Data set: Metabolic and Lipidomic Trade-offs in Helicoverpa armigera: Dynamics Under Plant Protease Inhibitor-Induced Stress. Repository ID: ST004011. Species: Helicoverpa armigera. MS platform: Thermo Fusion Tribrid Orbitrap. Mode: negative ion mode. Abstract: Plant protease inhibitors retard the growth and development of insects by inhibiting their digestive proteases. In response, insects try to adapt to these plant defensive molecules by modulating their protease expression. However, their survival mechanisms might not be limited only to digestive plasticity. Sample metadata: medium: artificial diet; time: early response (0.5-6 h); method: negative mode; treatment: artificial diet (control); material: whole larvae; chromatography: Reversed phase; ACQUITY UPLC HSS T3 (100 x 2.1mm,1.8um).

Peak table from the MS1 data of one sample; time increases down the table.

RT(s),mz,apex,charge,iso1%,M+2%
829,850.610,9.5e3,-,-,-
830,379.269,3.1e4,-,-,-
830,755.678,1.0e4,-,-,-
833,844.644,5.5e4,-,-,-
833,794.622,4.2e4,1,72,19
833,912.670,1.1e4,1,68,-
833,780.709,9.6e3,1,46,-
835,710.668,2.5e4,1,51,-
835,784.704,2.3e4,1,46,-
835,752.678,1.7e4,1,53,-
835,912.632,1.4e4,1,58,-
835,311.186,8.8e3,-,-,-
835,774.675,8.6e3,-,-,-
837,377.273,4.5e4,-,-,-
837,722.667,3.3e4,1,43,-
837,405.203,1.5e4,-,-,-
837,339.200,1.4e4,-,-,-
837,754.694,1.4e4,1,48,-
837,673.876,1.2e4,-,-,-
837,428.962,8.7e3,-,-,-
838,954.642,3.4e4,1,67,18
838,845.647,2.7e4,1,38,-
838,720.586,1.5e4,1,42,-
838,901.663,1.2e4,-,-,-
838,1090.617,9.3e3,1,67,-
838,980.618,8.8e3,1,53,-
840,522.915,1.6e4,-,-,-
840,325.184,1.4e4,-,-,-
841,833.676,3.6e4,1,54,24
841,647.860,1.4e4,-,-,-
843,1022.630,1.8e4,-,-,-
843,456.105,8.5e3,-,-,-
845,361.163,4.0e4,-,-,-
845,265.951,1.5e4,-,-,-
845,766.694,1.5e4,1,59,-
846,768.710,2.6e4,1,48,-
846,429.151,1.4e4,-,-,-
846,1023.633,1.1e4,-,-,-
848,435.894,1.4e4,-,-,-
848,794.725,1.0e4,1,65,-
848,360.974,9.6e3,-,-,-
848,845.675,8.6e3,1,79,-
849,724.683,2.5e4,1,46,-
849,285.207,1.3e4,-,-,-
849,375.910,1.2e4,-,-,-
849,439.888,1.2e4,-,-,-
849,783.709,1.0e4,-,-,-
849,288.859,8.7e3,-,-,-
850,364.878,4.6e4,-,-,-
850,366.875,2.7e4,-,-,-
850,299.919,1.8e4,-,-,-
850,249.964,1.7e4,-,-,-
850,459.884,1.6e4,-,-,-
850,736.683,1.5e4,1,69,-
850,840.790,1.2e4,-,-,-
850,594.843,1.0e4,-,-,-
850,387.151,9.9e3,-,-,-
850,362.167,9.8e3,-,-,-
851,432.865,5.8e4,1,7,59
851,240.929,3.1e4,-,-,-
851,333.938,2.8e4,-,-,-
851,605.888,1.8e4,-,-,-
851,560.808,1.3e4,-,-,-
851,458.868,1.3e4,-,-,-
851,526.855,1.1e4,-,-,-
851,626.799,1.1e4,-,-,-
851,424.834,1.1e4,-,-,-
851,1132.681,8.9e3,1,71,-
853,500.853,5.4e4,-,-,-
853,568.840,5.0e4,1,11,-
853,401.925,2.9e4,-,-,-
853,377.086,1.7e4,-,-,-
853,490.824,1.6e4,-,-,-
853,558.811,1.5e4,-,-,-
853,740.524,1.2e4,-,-,-
853,286.862,1.0e4,-,-,-
853,430.926,9.2e3,-,-,-
854,296.890,4.4e4,-,-,-
854,502.850,3.7e4,-,-,-
854,298.887,2.8e4,-,-,-
854,228.903,1.9e4,-,-,-
854,323.909,1.2e4,-,-,-
854,394.971,9.9e3,-,-,-
854,497.138,8.7e3,-,-,-
854,410.957,8.7e3,-,-,-
855,376.904,5.8e4,-,-,-
855,469.913,3.1e4,-,-,-
855,367.906,2.4e4,-,-,-
855,409.311,1.8e4,-,-,-
855,738.699,1.6e4,1,52,-
855,492.821,1.6e4,-,-,-
855,391.897,1.5e4,-,-,-
855,332.922,1.2e4,-,-,-
855,422.837,1.2e4,-,-,-
855,230.900,1.1e4,-,-,-
855,530.946,8.9e3,-,-,-
856,317.951,3.3e4,-,-,-
856,318.952,1.4e4,-,-,-
856,750.698,1.1e4,-,-,-
856,462.959,9.5e3,-,-,-
